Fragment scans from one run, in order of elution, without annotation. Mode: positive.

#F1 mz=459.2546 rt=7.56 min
x = 89.059 | abundance = 794
x = 107.085 | abundance = 522
x = 121.100 | abundance = 423
x = 123.080 | abundance = 387
x = 133.085 | abundance = 434
x = 145.100 | abundance = 390
x = 173.131 | abundance = 413
x = 221.152 | abundance = 999
x = 227.142 | abundance = 396
x = 381.165 | abundance = 478
x = 399.176 | abundance = 478
x = 415.205 | abundance = 545
x = 427.169 | abundance = 460
x = 441.225 | abundance = 670

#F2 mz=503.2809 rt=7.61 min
x = 95.085 | abundance = 16
x = 121.100 | abundance = 18
x = 161.095 | abundance = 20
x = 185.095 | abundance = 16
x = 189.126 | abundance = 21
x = 205.121 | abundance = 16
x = 217.085 | abundance = 16
x = 219.101 | abundance = 18
x = 459.231 | abundance = 16
x = 467.238 | abundance = 21
x = 467.331 | abundance = 16
x = 471.202 | abundance = 34
x = 485.206 | abundance = 19
x = 503.276 | abundance = 999

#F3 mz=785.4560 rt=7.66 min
x = 184.072 | abundance = 126
x = 560.349 | abundance = 26
x = 671.391 | abundance = 37
x = 672.395 | abundance = 26
x = 689.411 | abundance = 100
x = 690.409 | abundance = 38
x = 707.420 | abundance = 285
x = 708.419 | abundance = 90
x = 725.431 | abundance = 687
x = 726.438 | abundance = 287
x = 749.426 | abundance = 31
x = 767.440 | abundance = 144
x = 768.442 | abundance = 81
x = 785.453 | abundance = 999

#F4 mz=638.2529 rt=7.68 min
x = 144.101 | abundance = 22
x = 184.072 | abundance = 23
x = 236.148 | abundance = 48
x = 492.329 | abundance = 260
x = 493.332 | abundance = 67
x = 510.339 | abundance = 999
x = 511.342 | abundance = 259
x = 638.248 | abundance = 38

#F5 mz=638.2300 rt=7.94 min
x = 86.096 | abundance = 34
x = 104.106 | abundance = 277
x = 144.101 | abundance = 26
x = 184.072 | abundance = 999
x = 185.076 | abundance = 35
x = 236.148 | abundance = 331
x = 474.321 | abundance = 21
x = 492.330 | abundance = 244
x = 493.334 | abundance = 47
x = 510.339 | abundance = 454
x = 511.343 | abundance = 98

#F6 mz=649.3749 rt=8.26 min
x = 86.095 | abundance = 15
x = 104.106 | abundance = 128
x = 124.998 | abundance = 9
x = 176.991 | abundance = 9
x = 184.072 | abundance = 335
x = 195.002 | abundance = 110
x = 196.006 | abundance = 8
x = 349.232 | abundance = 36
x = 350.235 | abundance = 34
x = 367.243 | abundance = 10
x = 368.248 | abundance = 11
x = 486.262 | abundance = 9
x = 567.364 | abundance = 16
x = 649.373 | abundance = 999

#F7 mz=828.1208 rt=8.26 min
x = 346.183 | abundance = 85
x = 347.190 | abundance = 21
x = 373.207 | abundance = 45
x = 386.215 | abundance = 50
x = 466.277 | abundance = 130
x = 536.318 | abundance = 999
x = 537.321 | abundance = 139
x = 538.334 | abundance = 337
x = 539.338 | abundance = 41
x = 572.295 | abundance = 56
x = 664.231 | abundance = 39
x = 666.244 | abundance = 21
x = 700.206 | abundance = 31

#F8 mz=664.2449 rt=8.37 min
x = 86.096 | abundance = 39
x = 104.106 | abundance = 334
x = 124.998 | abundance = 20
x = 184.072 | abundance = 999
x = 236.148 | abundance = 76
x = 518.342 | abundance = 104
x = 536.356 | abundance = 252

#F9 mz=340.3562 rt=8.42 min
x = 337.095 | abundance = 26
x = 340.355 | abundance = 999

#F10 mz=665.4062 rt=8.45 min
x = 86.096 | abundance = 6
x = 104.106 | abundance = 28
x = 105.110 | abundance = 6
x = 184.072 | abundance = 113
x = 185.076 | abundance = 20
x = 186.077 | abundance = 7
x = 236.148 | abundance = 17
x = 461.328 | abundance = 6
x = 519.337 | abundance = 7
x = 520.362 | abundance = 19
x = 537.351 | abundance = 9
x = 538.377 | abundance = 48
x = 619.362 | abundance = 5
x = 665.404 | abundance = 999

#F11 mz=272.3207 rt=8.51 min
x = 270.303 | abundance = 7
x = 272.321 | abundance = 999

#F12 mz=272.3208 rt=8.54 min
x = 272.060 | abundance = 522
x = 272.115 | abundance = 29
x = 272.321 | abundance = 999

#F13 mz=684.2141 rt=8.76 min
x = 132.101 | abundance = 38
x = 192.122 | abundance = 23
x = 346.184 | abundance = 51
x = 386.215 | abundance = 56
x = 426.246 | abundance = 44
x = 520.323 | abundance = 999
x = 521.327 | abundance = 305
x = 522.339 | abundance = 318
x = 523.342 | abundance = 98
x = 556.302 | abundance = 53
x = 684.211 | abundance = 30

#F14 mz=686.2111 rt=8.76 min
x = 104.106 | abundance = 31
x = 132.101 | abundance = 54
x = 184.072 | abundance = 77
x = 192.123 | abundance = 27
x = 248.149 | abundance = 20
x = 333.177 | abundance = 27
x = 346.185 | abundance = 46
x = 386.216 | abundance = 42
x = 426.246 | abundance = 33
x = 520.324 | abundance = 999
x = 522.336 | abundance = 604
x = 524.348 | abundance = 103
x = 558.300 | abundance = 56
x = 686.211 | abundance = 29

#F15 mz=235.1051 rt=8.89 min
x = 111.053 | abundance = 184
x = 151.038 | abundance = 493
x = 152.041 | abundance = 25
x = 235.105 | abundance = 999

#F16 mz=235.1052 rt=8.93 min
x = 111.053 | abundance = 156
x = 151.038 | abundance = 449
x = 235.105 | abundance = 999

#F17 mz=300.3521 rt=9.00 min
x = 298.325 | abundance = 6
x = 300.352 | abundance = 999

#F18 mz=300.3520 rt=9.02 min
x = 299.998 | abundance = 16
x = 300.092 | abundance = 312
x = 300.352 | abundance = 999

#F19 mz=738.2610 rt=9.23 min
x = 132.101 | abundance = 34
x = 190.106 | abundance = 27
x = 320.169 | abundance = 25
x = 360.199 | abundance = 21
x = 400.230 | abundance = 69
x = 440.261 | abundance = 63
x = 480.293 | abundance = 42
x = 574.370 | abundance = 999
x = 575.373 | abundance = 148
x = 576.385 | abundance = 293
x = 577.389 | abundance = 40
x = 610.348 | abundance = 48

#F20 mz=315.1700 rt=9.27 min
x = 114.961 | abundance = 26
x = 115.967 | abundance = 23
x = 116.973 | abundance = 27
x = 153.102 | abundance = 25
x = 154.108 | abundance = 506
x = 155.111 | abundance = 37
x = 170.085 | abundance = 922
x = 171.088 | abundance = 65
x = 181.086 | abundance = 24
x = 186.164 | abundance = 43
x = 315.170 | abundance = 999

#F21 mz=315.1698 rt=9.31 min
x = 114.961 | abundance = 17
x = 115.967 | abundance = 15
x = 116.973 | abundance = 17
x = 153.101 | abundance = 15
x = 154.107 | abundance = 339
x = 170.085 | abundance = 645
x = 181.086 | abundance = 18
x = 186.164 | abundance = 32
x = 251.057 | abundance = 13
x = 283.112 | abundance = 19
x = 315.169 | abundance = 999

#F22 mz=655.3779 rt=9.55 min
x = 217.103 | abundance = 136
x = 261.129 | abundance = 604
x = 279.059 | abundance = 478
x = 297.069 | abundance = 73
x = 323.085 | abundance = 962
x = 324.087 | abundance = 86
x = 337.269 | abundance = 56
x = 341.095 | abundance = 95
x = 367.111 | abundance = 159
x = 399.306 | abundance = 283
x = 443.332 | abundance = 287
x = 444.335 | abundance = 57
x = 487.357 | abundance = 97
x = 655.377 | abundance = 999

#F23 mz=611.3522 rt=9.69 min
x = 184.072 | abundance = 62
x = 217.103 | abundance = 50
x = 229.141 | abundance = 57
x = 230.146 | abundance = 30
x = 279.059 | abundance = 213
x = 323.084 | abundance = 378
x = 353.194 | abundance = 32
x = 367.111 | abundance = 147
x = 399.305 | abundance = 203
x = 411.137 | abundance = 68
x = 443.331 | abundance = 344
x = 487.357 | abundance = 219
x = 531.384 | abundance = 132
x = 611.350 | abundance = 999

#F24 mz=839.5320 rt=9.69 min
x = 55.076 | abundance = 38
x = 68.099 | abundance = 39
x = 69.086 | abundance = 40
x = 103.859 | abundance = 40
x = 109.063 | abundance = 42
x = 114.039 | abundance = 42
x = 142.984 | abundance = 37
x = 151.074 | abundance = 41
x = 184.072 | abundance = 170
x = 260.909 | abundance = 40
x = 357.145 | abundance = 43
x = 417.969 | abundance = 39
x = 490.426 | abundance = 40
x = 839.528 | abundance = 999

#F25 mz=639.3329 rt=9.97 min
x = 125.095 | abundance = 42
x = 184.072 | abundance = 72
x = 197.077 | abundance = 78
x = 203.126 | abundance = 64
x = 225.108 | abundance = 175
x = 415.230 | abundance = 84
x = 437.211 | abundance = 999
x = 438.215 | abundance = 207
x = 443.261 | abundance = 36
x = 451.227 | abundance = 198
x = 452.230 | abundance = 44
x = 465.242 | abundance = 590
x = 466.246 | abundance = 132
x = 639.326 | abundance = 641

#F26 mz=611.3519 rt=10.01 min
x = 279.058 | abundance = 101
x = 313.272 | abundance = 42
x = 323.084 | abundance = 364
x = 367.110 | abundance = 291
x = 372.985 | abundance = 34
x = 399.305 | abundance = 139
x = 411.136 | abundance = 158
x = 443.331 | abundance = 295
x = 487.357 | abundance = 398
x = 488.362 | abundance = 44
x = 531.383 | abundance = 258
x = 532.384 | abundance = 33
x = 579.320 | abundance = 44
x = 611.349 | abundance = 999

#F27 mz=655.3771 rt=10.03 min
x = 279.058 | abundance = 57
x = 323.085 | abundance = 270
x = 367.111 | abundance = 595
x = 411.137 | abundance = 239
x = 425.323 | abundance = 72
x = 443.332 | abundance = 200
x = 455.161 | abundance = 126
x = 487.358 | abundance = 574
x = 488.361 | abundance = 84
x = 531.383 | abundance = 379
x = 532.386 | abundance = 52
x = 549.314 | abundance = 64
x = 575.409 | abundance = 195
x = 655.376 | abundance = 999

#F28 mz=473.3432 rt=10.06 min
x = 473.283 | abundance = 554
x = 473.340 | abundance = 999

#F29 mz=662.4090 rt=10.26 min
x = 64.089 | abundance = 104
x = 87.886 | abundance = 105
x = 109.979 | abundance = 103
x = 147.068 | abundance = 101
x = 221.258 | abundance = 104
x = 243.223 | abundance = 107
x = 309.127 | abundance = 100
x = 368.932 | abundance = 104
x = 374.935 | abundance = 107
x = 407.966 | abundance = 104
x = 517.309 | abundance = 107
x = 590.351 | abundance = 377
x = 655.491 | abundance = 106
x = 662.411 | abundance = 999

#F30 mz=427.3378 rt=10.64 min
x = 71.085 | abundance = 519
x = 85.100 | abundance = 446
x = 89.059 | abundance = 897
x = 109.100 | abundance = 290
x = 124.999 | abundance = 699
x = 133.085 | abundance = 859
x = 169.025 | abundance = 327
x = 175.112 | abundance = 305
x = 187.035 | abundance = 285
x = 231.062 | abundance = 999
x = 409.306 | abundance = 335

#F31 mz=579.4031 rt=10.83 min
x = 95.085 | abundance = 299
x = 109.100 | abundance = 293
x = 121.101 | abundance = 275
x = 133.101 | abundance = 322
x = 147.115 | abundance = 297
x = 173.131 | abundance = 303
x = 187.147 | abundance = 278
x = 213.162 | abundance = 336
x = 215.178 | abundance = 407
x = 231.173 | abundance = 290
x = 257.189 | abundance = 361
x = 305.209 | abundance = 275
x = 487.356 | abundance = 351
x = 579.405 | abundance = 999

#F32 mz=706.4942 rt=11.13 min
x = 280.082 | abundance = 55
x = 283.259 | abundance = 101
x = 293.171 | abundance = 75
x = 318.876 | abundance = 54
x = 327.076 | abundance = 59
x = 387.690 | abundance = 56
x = 406.235 | abundance = 60
x = 439.199 | abundance = 79
x = 454.217 | abundance = 84
x = 495.263 | abundance = 999
x = 551.325 | abundance = 875
x = 580.352 | abundance = 95
x = 592.806 | abundance = 57
x = 607.389 | abundance = 269

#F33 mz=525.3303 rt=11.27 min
x = 56.936 | abundance = 13
x = 57.919 | abundance = 11
x = 85.946 | abundance = 11
x = 117.023 | abundance = 11
x = 163.956 | abundance = 14
x = 249.147 | abundance = 20
x = 254.216 | abundance = 12
x = 261.032 | abundance = 12
x = 447.844 | abundance = 12
x = 489.352 | abundance = 197
x = 525.333 | abundance = 999

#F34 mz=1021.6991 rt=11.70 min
x = 101.131 | abundance = 10
x = 324.370 | abundance = 12
x = 359.106 | abundance = 15
x = 435.323 | abundance = 11
x = 506.960 | abundance = 10
x = 547.354 | abundance = 10
x = 686.425 | abundance = 10
x = 698.683 | abundance = 10
x = 733.525 | abundance = 12
x = 846.973 | abundance = 12
x = 867.318 | abundance = 10
x = 885.626 | abundance = 10
x = 1006.153 | abundance = 12
x = 1021.695 | abundance = 999

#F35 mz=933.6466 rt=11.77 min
x = 70.055 | abundance = 5
x = 120.853 | abundance = 6
x = 352.919 | abundance = 7
x = 482.801 | abundance = 5
x = 523.595 | abundance = 5
x = 542.296 | abundance = 5
x = 561.975 | abundance = 6
x = 649.582 | abundance = 6
x = 669.909 | abundance = 5
x = 868.259 | abundance = 6
x = 874.360 | abundance = 6
x = 933.642 | abundance = 999

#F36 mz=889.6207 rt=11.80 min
x = 889.617 | abundance = 999
x = 889.763 | abundance = 49
x = 889.835 | abundance = 40

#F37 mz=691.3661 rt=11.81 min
x = 106.052 | abundance = 19
x = 134.020 | abundance = 13
x = 164.119 | abundance = 14
x = 174.209 | abundance = 14
x = 189.236 | abundance = 17
x = 217.129 | abundance = 11
x = 308.228 | abundance = 14
x = 352.920 | abundance = 11
x = 387.993 | abundance = 19
x = 431.719 | abundance = 12
x = 459.116 | abundance = 12
x = 571.413 | abundance = 43
x = 625.749 | abundance = 13
x = 691.362 | abundance = 999

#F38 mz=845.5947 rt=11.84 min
x = 845.591 | abundance = 999
x = 845.728 | abundance = 32
x = 845.792 | abundance = 32

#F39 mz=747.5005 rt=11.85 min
x = 101.059 | abundance = 29
x = 104.106 | abundance = 96
x = 132.101 | abundance = 43
x = 211.206 | abundance = 34
x = 285.242 | abundance = 49
x = 336.303 | abundance = 25
x = 385.176 | abundance = 999
x = 404.377 | abundance = 24
x = 469.274 | abundance = 331
x = 493.274 | abundance = 112
x = 495.288 | abundance = 78
x = 519.289 | abundance = 190
x = 669.804 | abundance = 24
x = 747.495 | abundance = 503

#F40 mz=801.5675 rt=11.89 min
x = 441.221 | abundance = 6
x = 801.564 | abundance = 999

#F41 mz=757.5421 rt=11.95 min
x = 91.057 | abundance = 25
x = 149.044 | abundance = 27
x = 167.054 | abundance = 53
x = 221.083 | abundance = 19
x = 225.042 | abundance = 31
x = 239.094 | abundance = 39
x = 281.049 | abundance = 19
x = 285.010 | abundance = 14
x = 299.060 | abundance = 133
x = 344.973 | abundance = 27
x = 355.067 | abundance = 36
x = 359.027 | abundance = 98
x = 415.035 | abundance = 33
x = 757.539 | abundance = 999

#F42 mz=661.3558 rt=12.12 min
x = 67.942 | abundance = 174
x = 105.989 | abundance = 182
x = 195.096 | abundance = 287
x = 217.231 | abundance = 176
x = 405.220 | abundance = 418
x = 435.282 | abundance = 999
x = 450.834 | abundance = 188
x = 460.929 | abundance = 243
x = 467.371 | abundance = 306
x = 489.355 | abundance = 744
x = 528.081 | abundance = 187
x = 549.306 | abundance = 428
x = 551.829 | abundance = 182
x = 588.027 | abundance = 194

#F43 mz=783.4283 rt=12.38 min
x = 270.985 | abundance = 105
x = 273.179 | abundance = 85
x = 329.026 | abundance = 42
x = 555.218 | abundance = 999
x = 556.222 | abundance = 200
x = 783.425 | abundance = 452

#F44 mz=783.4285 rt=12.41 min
x = 270.984 | abundance = 115
x = 273.179 | abundance = 94
x = 329.026 | abundance = 45
x = 555.218 | abundance = 999
x = 556.221 | abundance = 224
x = 783.425 | abundance = 465

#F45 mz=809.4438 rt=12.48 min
x = 230.992 | abundance = 23
x = 270.984 | abundance = 154
x = 273.179 | abundance = 73
x = 288.994 | abundance = 32
x = 299.194 | abundance = 94
x = 329.026 | abundance = 99
x = 555.217 | abundance = 999
x = 556.220 | abundance = 153
x = 581.233 | abundance = 542
x = 582.235 | abundance = 83
x = 809.439 | abundance = 758

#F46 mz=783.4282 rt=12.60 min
x = 270.984 | abundance = 100
x = 273.179 | abundance = 84
x = 288.995 | abundance = 21
x = 329.026 | abundance = 45
x = 555.218 | abundance = 999
x = 556.222 | abundance = 206
x = 783.425 | abundance = 482

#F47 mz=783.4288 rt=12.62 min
x = 270.984 | abundance = 110
x = 273.179 | abundance = 84
x = 329.025 | abundance = 44
x = 555.218 | abundance = 999
x = 556.221 | abundance = 194
x = 783.425 | abundance = 473

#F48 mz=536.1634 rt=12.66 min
x = 91.057 | abundance = 61
x = 149.044 | abundance = 136
x = 167.054 | abundance = 271
x = 221.083 | abundance = 32
x = 223.062 | abundance = 67
x = 225.041 | abundance = 27
x = 239.093 | abundance = 93
x = 281.049 | abundance = 143
x = 299.060 | abundance = 999
x = 344.974 | abundance = 153
x = 359.026 | abundance = 133
x = 415.034 | abundance = 171

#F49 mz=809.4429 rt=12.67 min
x = 184.217 | abundance = 21
x = 230.991 | abundance = 20
x = 270.984 | abundance = 128
x = 273.177 | abundance = 80
x = 299.194 | abundance = 94
x = 329.025 | abundance = 81
x = 414.272 | abundance = 22
x = 555.216 | abundance = 999
x = 556.205 | abundance = 24
x = 581.233 | abundance = 551
x = 753.539 | abundance = 21
x = 798.935 | abundance = 20
x = 809.439 | abundance = 877

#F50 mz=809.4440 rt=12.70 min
x = 70.043 | abundance = 26
x = 128.872 | abundance = 28
x = 179.071 | abundance = 24
x = 270.985 | abundance = 191
x = 273.180 | abundance = 69
x = 288.995 | abundance = 28
x = 299.194 | abundance = 68
x = 329.026 | abundance = 72
x = 555.218 | abundance = 999
x = 581.234 | abundance = 608
x = 586.072 | abundance = 43
x = 607.908 | abundance = 24
x = 701.149 | abundance = 27
x = 809.439 | abundance = 875

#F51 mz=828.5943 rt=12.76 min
x = 89.016 | abundance = 20
x = 119.971 | abundance = 20
x = 152.841 | abundance = 20
x = 229.284 | abundance = 19
x = 236.950 | abundance = 19
x = 400.317 | abundance = 148
x = 444.484 | abundance = 19
x = 491.047 | abundance = 19
x = 494.304 | abundance = 41
x = 522.293 | abundance = 20
x = 674.881 | abundance = 24
x = 713.545 | abundance = 22
x = 807.148 | abundance = 27
x = 828.590 | abundance = 999

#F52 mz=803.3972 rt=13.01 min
x = 118.878 | abundance = 31
x = 127.120 | abundance = 31
x = 171.923 | abundance = 31
x = 261.328 | abundance = 30
x = 270.984 | abundance = 218
x = 273.178 | abundance = 62
x = 293.148 | abundance = 104
x = 329.027 | abundance = 122
x = 555.217 | abundance = 999
x = 575.186 | abundance = 846
x = 582.200 | abundance = 35
x = 583.541 | abundance = 29
x = 722.052 | abundance = 33
x = 803.393 | abundance = 762

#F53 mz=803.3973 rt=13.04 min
x = 89.044 | abundance = 44
x = 214.203 | abundance = 43
x = 270.983 | abundance = 229
x = 273.179 | abundance = 108
x = 288.995 | abundance = 65
x = 293.148 | abundance = 128
x = 295.868 | abundance = 47
x = 317.733 | abundance = 44
x = 329.027 | abundance = 117
x = 443.909 | abundance = 48
x = 444.788 | abundance = 46
x = 555.217 | abundance = 999
x = 575.185 | abundance = 943
x = 803.391 | abundance = 824

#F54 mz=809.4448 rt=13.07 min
x = 59.907 | abundance = 36
x = 106.000 | abundance = 32
x = 270.984 | abundance = 204
x = 273.180 | abundance = 94
x = 274.257 | abundance = 47
x = 299.193 | abundance = 128
x = 329.026 | abundance = 87
x = 469.275 | abundance = 212
x = 523.318 | abundance = 88
x = 555.217 | abundance = 999
x = 581.232 | abundance = 807
x = 726.908 | abundance = 32
x = 751.525 | abundance = 432
x = 809.438 | abundance = 924

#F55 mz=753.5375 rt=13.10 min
x = 212.208 | abundance = 29
x = 285.242 | abundance = 54
x = 286.245 | abundance = 51
x = 469.274 | abundance = 183
x = 470.278 | abundance = 435
x = 471.280 | abundance = 419
x = 496.291 | abundance = 35
x = 497.299 | abundance = 52
x = 498.305 | abundance = 37
x = 499.308 | abundance = 54
x = 523.326 | abundance = 55
x = 524.324 | abundance = 127
x = 525.326 | abundance = 171
x = 753.534 | abundance = 999

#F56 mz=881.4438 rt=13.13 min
x = 270.984 | abundance = 332
x = 288.995 | abundance = 54
x = 321.178 | abundance = 160
x = 323.194 | abundance = 189
x = 324.196 | abundance = 24
x = 329.026 | abundance = 196
x = 355.221 | abundance = 25
x = 501.273 | abundance = 30
x = 603.217 | abundance = 999
x = 604.221 | abundance = 260
x = 605.233 | abundance = 782
x = 606.235 | abundance = 200
x = 881.439 | abundance = 642

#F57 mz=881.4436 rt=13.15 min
x = 270.984 | abundance = 304
x = 288.996 | abundance = 52
x = 321.178 | abundance = 148
x = 322.183 | abundance = 21
x = 323.194 | abundance = 165
x = 324.198 | abundance = 32
x = 329.025 | abundance = 158
x = 501.280 | abundance = 24
x = 603.217 | abundance = 999
x = 604.220 | abundance = 284
x = 605.232 | abundance = 744
x = 606.237 | abundance = 218
x = 607.233 | abundance = 24
x = 881.439 | abundance = 676

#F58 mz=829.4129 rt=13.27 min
x = 270.984 | abundance = 108
x = 273.178 | abundance = 42
x = 288.996 | abundance = 21
x = 319.162 | abundance = 120
x = 329.026 | abundance = 118
x = 555.217 | abundance = 999
x = 556.221 | abundance = 51
x = 601.201 | abundance = 154
x = 829.408 | abundance = 320

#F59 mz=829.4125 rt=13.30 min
x = 270.985 | abundance = 100
x = 273.179 | abundance = 42
x = 319.162 | abundance = 125
x = 329.026 | abundance = 123
x = 555.217 | abundance = 999
x = 556.222 | abundance = 79
x = 601.201 | abundance = 146
x = 829.409 | abundance = 342

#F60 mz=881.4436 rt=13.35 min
x = 144.021 | abundance = 31
x = 270.984 | abundance = 299
x = 288.995 | abundance = 51
x = 321.178 | abundance = 151
x = 323.194 | abundance = 135
x = 329.025 | abundance = 192
x = 503.290 | abundance = 30
x = 579.219 | abundance = 29
x = 603.217 | abundance = 999
x = 604.214 | abundance = 60
x = 605.232 | abundance = 686
x = 606.233 | abundance = 67
x = 709.982 | abundance = 23
x = 881.439 | abundance = 759

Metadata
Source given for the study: environmental samples
MS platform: LTQ Orbitrap Elite
Material: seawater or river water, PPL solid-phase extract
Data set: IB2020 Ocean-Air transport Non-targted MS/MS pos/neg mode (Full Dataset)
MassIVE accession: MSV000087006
